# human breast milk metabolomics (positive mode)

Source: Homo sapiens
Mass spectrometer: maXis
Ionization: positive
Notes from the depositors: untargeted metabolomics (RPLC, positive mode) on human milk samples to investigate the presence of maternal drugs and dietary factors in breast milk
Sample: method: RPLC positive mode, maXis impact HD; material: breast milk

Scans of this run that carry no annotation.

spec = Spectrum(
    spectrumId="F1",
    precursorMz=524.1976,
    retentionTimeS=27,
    productMz=np.array([119.050,123.044,136.076,137.080,147.043,165.055,166.060,182.081,183.084,184.072]),
    h=np.array([12,16,100,10,16,83,14,87,13,9])
)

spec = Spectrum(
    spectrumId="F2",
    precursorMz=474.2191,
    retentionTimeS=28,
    productMz=np.array([86.097,87.101,97.029,132.102,133.104,134.111,145.049,146.055,163.058,261.020]),
    h=np.array([40,8,4,100,14,4,19,4,4,4])
)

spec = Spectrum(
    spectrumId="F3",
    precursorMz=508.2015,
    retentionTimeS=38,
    productMz=np.array([85.027,103.053,120.080,131.048,145.049,149.060,163.058,166.087,167.089,365.109]),
    h=np.array([6,7,100,8,9,18,7,60,14,5])
)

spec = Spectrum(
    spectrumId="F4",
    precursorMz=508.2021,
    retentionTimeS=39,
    productMz=np.array([120.081,121.082,131.050,149.063,150.063,163.060,166.087,167.090,279.040,289.012]),
    h=np.array([100,7,8,6,6,7,82,10,10,7])
)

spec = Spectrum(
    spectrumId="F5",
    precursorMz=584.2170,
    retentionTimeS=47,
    productMz=np.array([210.967,242.104,243.110,287.008,347.084,365.106,366.111,367.105,414.036,431.904]),
    h=np.array([8,8,7,7,8,100,15,18,8,8])
)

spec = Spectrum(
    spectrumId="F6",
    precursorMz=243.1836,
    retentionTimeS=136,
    productMz=np.array([75.005,81.070,82.082,84.079,101.024,102.091,108.094,123.117,223.001,241.140]),
    h=np.array([12,34,11,11,13,100,12,46,11,11])
)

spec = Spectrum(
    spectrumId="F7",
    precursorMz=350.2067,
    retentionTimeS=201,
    productMz=np.array([69.051,101.022,123.116,140.057,145.051,146.115,202.107,204.939,218.941,335.006]),
    h=np.array([11,12,11,11,30,10,100,11,10,10])
)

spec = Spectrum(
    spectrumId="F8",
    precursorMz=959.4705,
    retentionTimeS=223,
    productMz=np.array([171.109,183.148,189.122,211.145,215.139,286.176,287.180,385.242,386.241,801.729]),
    h=np.array([11,33,11,31,10,100,22,13,10,11])
)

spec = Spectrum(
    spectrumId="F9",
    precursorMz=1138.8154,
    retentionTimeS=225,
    productMz=np.array([183.150,211.145,212.144,286.175,287.181,364.146,487.275,1024.451,1067.049,1067.770]),
    h=np.array([28,19,16,100,27,12,12,13,15,15])
)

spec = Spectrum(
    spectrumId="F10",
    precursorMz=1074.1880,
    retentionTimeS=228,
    productMz=np.array([101.070,183.149,184.152,189.123,211.144,212.149,286.176,287.181,385.243,904.864]),
    h=np.array([6,29,9,9,24,11,100,24,7,8])
)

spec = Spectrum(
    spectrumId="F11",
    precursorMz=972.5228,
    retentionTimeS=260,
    productMz=np.array([115.089,120.081,198.125,226.119,229.157,245.096,339.201,454.264,457.245,507.225]),
    h=np.array([21,21,24,100,26,29,75,48,21,27])
)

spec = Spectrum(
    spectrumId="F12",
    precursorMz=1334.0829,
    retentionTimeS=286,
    productMz=np.array([129.102,138.056,198.127,204.086,226.119,295.179,323.173,341.181,436.254,1246.678]),
    h=np.array([22,25,23,23,100,35,36,75,23,27])
)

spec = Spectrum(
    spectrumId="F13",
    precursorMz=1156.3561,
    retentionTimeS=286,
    productMz=np.array([115.087,183.151,198.123,211.144,226.118,245.133,340.161,410.237,436.261,584.310]),
    h=np.array([40,53,62,85,100,56,52,52,40,46])
)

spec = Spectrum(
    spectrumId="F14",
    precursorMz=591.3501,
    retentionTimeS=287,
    productMz=np.array([91.053,105.070,117.070,191.086,205.107,233.133,234.137,278.191,279.194,280.196]),
    h=np.array([2,4,6,3,2,19,6,100,28,3])
)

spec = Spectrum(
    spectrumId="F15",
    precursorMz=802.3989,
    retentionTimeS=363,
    productMz=np.array([122.060,152.069,170.082,188.093,294.071,295.082,337.274,538.292,556.302,557.310]),
    h=np.array([18,32,21,20,16,16,100,20,87,50])
)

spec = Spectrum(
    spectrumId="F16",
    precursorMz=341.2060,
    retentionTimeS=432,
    productMz=np.array([115.964,126.968,130.999,143.000,170.992,173.013,174.990,177.003,275.152,341.205]),
    h=np.array([16,9,13,9,9,9,21,10,16,100])
)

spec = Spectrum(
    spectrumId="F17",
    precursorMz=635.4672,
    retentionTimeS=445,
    productMz=np.array([211.206,241.024,285.243,331.224,351.232,359.169,375.182,377.182,425.269,635.467]),
    h=np.array([3,1,3,3,3,1,2,2,4,100])
)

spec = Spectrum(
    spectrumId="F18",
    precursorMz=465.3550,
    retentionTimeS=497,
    productMz=np.array([162.909,171.098,171.140,179.109,181.057,248.956,343.203,349.221,353.281,465.355]),
    h=np.array([12,13,17,12,14,14,15,14,13,100])
)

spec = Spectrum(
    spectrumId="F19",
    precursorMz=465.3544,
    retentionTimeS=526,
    productMz=np.array([123.119,184.209,234.050,294.217,302.997,317.212,344.217,353.230,433.295,465.356]),
    h=np.array([9,11,10,10,11,11,9,20,10,100])
)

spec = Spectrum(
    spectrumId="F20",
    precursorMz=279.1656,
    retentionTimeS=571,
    productMz=np.array([84.082,115.056,141.073,149.027,150.028,161.096,168.047,191.089,218.112,233.139]),
    h=np.array([8,12,7,100,12,8,8,18,15,10])
)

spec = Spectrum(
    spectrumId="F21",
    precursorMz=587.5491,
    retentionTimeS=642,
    productMz=np.array([115.038,119.083,148.983,158.966,191.101,253.187,255.066,279.270,337.191,587.549]),
    h=np.array([6,7,7,7,6,6,7,6,7,100])
)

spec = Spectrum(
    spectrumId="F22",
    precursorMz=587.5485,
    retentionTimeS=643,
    productMz=np.array([172.095,199.099,216.922,290.999,349.191,357.696,483.408,500.412,543.423,587.548]),
    h=np.array([7,8,7,9,8,7,7,7,9,100])
)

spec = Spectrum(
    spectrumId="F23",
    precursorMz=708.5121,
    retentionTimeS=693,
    productMz=np.array([439.202,495.267,496.268,551.328,552.333,607.392,608.396,609.399,663.453,664.453]),
    h=np.array([20,73,29,100,34,69,45,12,67,32])
)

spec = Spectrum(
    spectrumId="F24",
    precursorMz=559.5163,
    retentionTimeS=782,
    productMz=np.array([102.126,156.178,172.096,236.128,259.203,375.962,514.428,515.315,534.682,559.517]),
    h=np.array([9,10,10,10,9,10,9,11,10,100])
)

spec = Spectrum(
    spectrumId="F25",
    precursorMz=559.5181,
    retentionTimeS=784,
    productMz=np.array([211.095,223.097,253.108,273.973,305.243,357.258,365.112,516.244,557.499,559.520]),
    h=np.array([10,10,8,8,9,9,8,9,10,100])
)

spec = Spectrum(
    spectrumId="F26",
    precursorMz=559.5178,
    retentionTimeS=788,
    productMz=np.array([123.048,195.173,251.157,305.208,340.143,414.191,459.372,515.325,557.504,559.520]),
    h=np.array([12,8,8,11,10,9,8,10,9,100])
)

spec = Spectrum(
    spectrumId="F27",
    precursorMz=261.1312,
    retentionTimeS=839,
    productMz=np.array([92.059,107.977,145.067,147.080,147.114,167.074,184.098,199.223,221.170,261.131]),
    h=np.array([14,11,11,21,12,12,18,12,12,100])
)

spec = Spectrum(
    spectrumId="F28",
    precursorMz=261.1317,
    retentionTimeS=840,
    productMz=np.array([94.075,122.066,133.065,135.079,145.072,146.072,147.082,161.096,220.031,261.134]),
    h=np.array([11,8,8,9,8,9,9,9,8,100])
)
